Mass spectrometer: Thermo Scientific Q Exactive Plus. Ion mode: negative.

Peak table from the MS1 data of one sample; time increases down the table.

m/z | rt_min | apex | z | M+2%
431.2111 | 10.07 | 2.0e5 | 1 | -
423.2753 | 10.09 | 5.7e5 | 1 | 4
869.4896 | 10.09 | 1.2e5 | 1 | -
146.9660 | 10.11 | 5.7e5 | - | -
429.1953 | 10.11 | 2.3e5 | 1 | -
915.4975 | 10.13 | 5.9e5 | 1 | 13
407.2803 | 10.14 | 6.8e5 | 1 | 4
453.2859 | 10.14 | 4.1e5 | 1 | 4
527.2136 | 10.14 | 1.7e5 | 1 | -
421.0601 | 10.15 | 2.7e5 | 1 | 4
493.3285 | 10.15 | 1.7e5 | 1 | -
839.4407 | 10.17 | 1.1e5 | 1 | -
281.0884 | 10.18 | 3.3e5 | 1 | 6
362.1514 | 10.18 | 9.4e4 | 1 | -
478.3176 | 10.19 | 1.2e5 | 1 | -
225.1135 | 10.19 | 1.2e5 | 1 | -
913.5185 | 10.19 | 1.1e5 | 1 | -
411.2391 | 10.19 | 4.4e5 | 1 | 4
563.3817 | 10.19 | 3.0e5 | 1 | 6
345.0619 | 10.21 | 3.6e5 | 1 | -
403.1401 | 10.21 | 3.3e5 | 1 | -
379.2130 | 10.21 | 1.4e5 | 1 | -
959.5083 | 10.22 | 5.3e5 | 1 | 17
561.2840 | 10.22 | 1.0e5 | 1 | -
381.2284 | 10.25 | 5.5e5 | 1 | 3
427.1797 | 10.26 | 1.2e5 | 1 | -
539.2291 | 10.26 | 9.7e4 | 1 | -
432.2426 | 10.26 | 8.8e4 | 1 | -
523.1919 | 10.27 | 9.9e4 | 1 | -
883.4695 | 10.27 | 8.7e4 | 1 | -
513.3435 | 10.28 | 2.8e5 | 1 | 6
450.2976 | 10.28 | 1.0e5 | 1 | -
453.2860 | 10.29 | 8.7e4 | 1 | -
527.3228 | 10.29 | 8.6e4 | 1 | -
464.3020 | 10.29 | 3.0e5 | 1 | 7
1003.5361 | 10.31 | 4.4e5 | 1 | 17
429.1954 | 10.31 | 3.0e5 | 1 | -
467.2651 | 10.31 | 1.8e5 | 1 | -
421.2598 | 10.32 | 2.5e5 | 1 | -
499.3280 | 10.34 | 2.0e5 | 1 | -
498.2898 | 10.35 | 4.9e5 | 1 | 3
535.3757 | 10.35 | 1.1e5 | 1 | -
434.2088 | 10.35 | 1.0e5 | 1 | -
478.3177 | 10.35 | 9.2e4 | 1 | -
396.1488 | 10.35 | 9.1e4 | 1 | -
146.9660 | 10.35 | 5.6e5 | - | -
643.3701 | 10.37 | 2.0e5 | 1 | 8
431.1384 | 10.38 | 1.2e5 | 1 | -
293.1033 | 10.39 | 4.2e5 | 1 | -
480.2969 | 10.39 | 1.5e5 | 1 | 8
1047.5639 | 10.40 | 3.6e5 | 1 | 18
413.2005 | 10.40 | 3.5e5 | 1 | 4
272.1295 | 10.40 | 2.0e5 | 1 | -
146.9660 | 10.40 | 5.7e5 | - | -
624.3390 | 10.40 | 2.7e5 | 1 | 8
157.1234 | 10.40 | 1.1e5 | 1 | -
346.2237 | 10.40 | 9.2e4 | 1 | -
484.2741 | 10.41 | 1.6e5 | 1 | -
381.2285 | 10.42 | 2.3e5 | 1 | -
551.2350 | 10.42 | 1.1e5 | 1 | -
571.3075 | 10.42 | 9.1e4 | 1 | -
715.2625 | 10.43 | 1.8e5 | 1 | 11
225.1135 | 10.44 | 5.2e5 | 1 | -
223.0978 | 10.47 | 9.4e4 | - | -
89.0245 | 10.47 | 7.7e5 | - | -
343.2128 | 10.47 | 3.9e5 | 1 | -
1091.5712 | 10.47 | 3.2e5 | 1 | 21
802.4100 | 10.49 | 1.1e6 | 1 | 13
731.3862 | 10.49 | 8.8e4 | 1 | 11
607.3140 | 10.50 | 3.1e5 | 1 | 8
536.3235 | 10.50 | 8.8e4 | 1 | -
377.1971 | 10.51 | 1.7e5 | 1 | -
534.3075 | 10.53 | 1.8e5 | 1 | -
329.2335 | 10.53 | 1.4e5 | 1 | -
423.2754 | 10.54 | 1.6e5 | 1 | -
392.2115 | 10.54 | 1.2e5 | 1 | -
529.3387 | 10.55 | 3.3e5 | 1 | 6
1135.5984 | 10.55 | 2.9e5 | 1 | 20
453.2867 | 10.56 | 1.4e5 | 1 | -
415.2164 | 10.57 | 2.0e5 | 1 | -
715.3913 | 10.58 | 1.4e5 | 1 | -
451.2703 | 10.59 | 5.2e5 | 1 | -
292.6223 | 10.59 | 9.1e4 | 2 | -
271.0615 | 10.61 | 2.6e5 | 1 | -
485.2218 | 10.61 | 2.6e5 | 1 | -
627.3753 | 10.61 | 1.9e5 | 1 | 9
1179.6252 | 10.62 | 2.0e5 | 1 | 20
497.3123 | 10.62 | 1.3e5 | 1 | -
411.2390 | 10.63 | 1.0e6 | 1 | 4
428.2290 | 10.63 | 1.7e5 | 1 | -
450.2499 | 10.63 | 1.1e5 | 1 | -
84.9907 | 10.63 | 9.1e4 | - | -
643.3702 | 10.64 | 1.7e5 | 1 | 9
499.3283 | 10.64 | 9.2e4 | 1 | -
531.3000 | 10.65 | 2.0e5 | 1 | 5
527.3228 | 10.65 | 1.7e5 | 1 | -
269.0458 | 10.66 | 8.8e4 | 1 | -
379.2127 | 10.66 | 9.2e5 | 1 | 3
480.2142 | 10.66 | 1.3e5 | 1 | -
178.9780 | 10.66 | 1.0e5 | - | -
329.2336 | 10.67 | 1.6e5 | 1 | -
570.3439 | 10.67 | 8.9e4 | 1 | -
146.9660 | 10.69 | 5.8e5 | - | -
387.2027 | 10.69 | 1.3e5 | 1 | -
286.6223 | 10.69 | 9.5e4 | - | -
629.3542 | 10.70 | 1.2e5 | 1 | -
482.2301 | 10.70 | 1.0e5 | 1 | -
215.1289 | 10.71 | 3.3e5 | 1 | -
513.3434 | 10.72 | 2.7e5 | 1 | 7
484.2374 | 10.72 | 1.7e5 | 1 | -
514.2844 | 10.73 | 1.7e5 | 1 | -
357.0864 | 10.73 | 1.3e5 | 1 | 12
129.9758 | 10.73 | 1.3e5 | - | -
293.6302 | 10.73 | 8.8e4 | 2 | -
469.2265 | 10.74 | 6.4e5 | 1 | 3
371.1171 | 10.74 | 2.0e5 | 1 | -
427.1795 | 10.75 | 5.5e5 | 1 | 4
1135.5983 | 10.75 | 1.0e5 | - | -
327.2178 | 10.77 | 6.1e5 | 1 | 2
607.3138 | 10.77 | 4.1e5 | 1 | 9
423.2750 | 10.78 | 7.0e5 | 1 | 4
499.3278 | 10.78 | 2.1e5 | 1 | -
491.2627 | 10.78 | 1.2e5 | 1 | -
486.2708 | 10.78 | 1.0e5 | 1 | -
731.3858 | 10.78 | 9.5e4 | 1 | -
483.3328 | 10.79 | 1.9e5 | 1 | -
153.1285 | 10.79 | 1.4e5 | 1 | -
367.1585 | 10.81 | 2.0e5 | 1 | -
536.2690 | 10.81 | 1.3e5 | 1 | -
505.3285 | 10.81 | 9.5e4 | 1 | -
497.2394 | 10.82 | 1.2e5 | 1 | -
411.1848 | 10.82 | 8.9e4 | 1 | -
415.1433 | 10.83 | 1.2e5 | 1 | -
309.1346 | 10.84 | 1.8e5 | 1 | -
146.9660 | 10.85 | 8.0e5 | - | -
101.9809 | 10.85 | 2.7e5 | - | -
353.0280 | 10.85 | 2.4e5 | 1 | -
467.2110 | 10.85 | 2.2e5 | 1 | -
348.0363 | 10.85 | 1.2e5 | 1 | -
579.3291 | 10.85 | 1.0e5 | 1 | 11
572.3263 | 10.85 | 9.8e4 | 1 | -
499.3279 | 10.87 | 3.8e5 | 1 | -
116.9286 | 10.87 | 3.2e5 | - | -
519.3444 | 10.87 | 1.4e5 | 1 | -
379.2127 | 10.87 | 1.4e5 | 1 | -
329.0668 | 10.88 | 1.2e5 | 1 | -
248.0977 | 10.89 | 2.6e5 | 1 | 5
803.4305 | 10.89 | 9.9e4 | 1 | -
293.1396 | 10.90 | 2.4e5 | 1 | -
300.0515 | 10.90 | 1.8e5 | - | -
415.2160 | 10.92 | 8.7e5 | 1 | 4
527.2685 | 10.92 | 8.7e4 | 1 | -
564.3654 | 10.93 | 3.4e5 | 1 | 6
453.2858 | 10.94 | 2.4e5 | 1 | -
657.3490 | 10.94 | 1.7e5 | 1 | 11
643.3695 | 10.94 | 1.1e5 | 1 | 9
423.2753 | 10.95 | 4.4e5 | 1 | -
511.2856 | 10.95 | 1.6e5 | 1 | -
315.1352 | 10.95 | 1.4e5 | 1 | -
446.2758 | 10.95 | 1.0e5 | 1 | -
587.2874 | 10.96 | 4.8e5 | 1 | -
367.2102 | 10.96 | 1.6e5 | 1 | -
408.2239 | 10.96 | 1.0e5 | - | -
643.2770 | 10.97 | 2.2e5 | 1 | -
583.3123 | 10.97 | 1.9e5 | 1 | 7
598.3344 | 10.97 | 1.8e5 | 1 | 5
603.3260 | 10.97 | 1.6e5 | 1 | -
539.2297 | 10.97 | 8.6e4 | 1 | -
551.3340 | 10.97 | 2.9e5 | 1 | 9
707.3410 | 10.97 | 2.6e5 | 1 | 8
401.0877 | 10.97 | 1.4e5 | 1 | -
569.2390 | 10.97 | 1.3e5 | 1 | -
485.2214 | 10.97 | 1.2e5 | 1 | -
511.3277 | 10.97 | 9.0e4 | 1 | -
426.2134 | 10.99 | 7.1e5 | 1 | 4
448.2341 | 10.99 | 3.6e5 | 1 | 5
513.3434 | 10.99 | 2.3e5 | 1 | 6
299.0562 | 10.99 | 1.7e5 | 1 | -
610.3596 | 11.01 | 1.1e5 | 1 | -
281.1395 | 11.02 | 1.1e5 | 1 | -
674.3215 | 11.03 | 8.9e4 | 1 | -
341.1031 | 11.04 | 1.1e6 | 1 | 3
403.2701 | 11.04 | 2.3e5 | 1 | -
387.1087 | 11.04 | 1.3e5 | 1 | -
426.1958 | 11.04 | 8.7e4 | 1 | -
369.0591 | 11.05 | 4.0e5 | 1 | -
386.0882 | 11.05 | 2.9e5 | 1 | -
364.0676 | 11.05 | 2.1e5 | 1 | -
347.0771 | 11.05 | 1.2e5 | 1 | -
297.1132 | 11.06 | 1.0e5 | 1 | -
411.1844 | 11.06 | 8.6e4 | 1 | -
283.1188 | 11.07 | 3.4e5 | 1 | -
491.2625 | 11.07 | 2.0e5 | - | -
481.3168 | 11.07 | 1.8e5 | - | -
508.2908 | 11.07 | 1.3e5 | 1 | -
587.2873 | 11.08 | 8.1e5 | 1 | -
486.2704 | 11.08 | 2.1e5 | 1 | -
315.0511 | 11.09 | 9.8e5 | 1 | -
464.1824 | 11.09 | 6.2e5 | 1 | -
831.5864 | 11.09 | 5.8e5 | 1 | 17
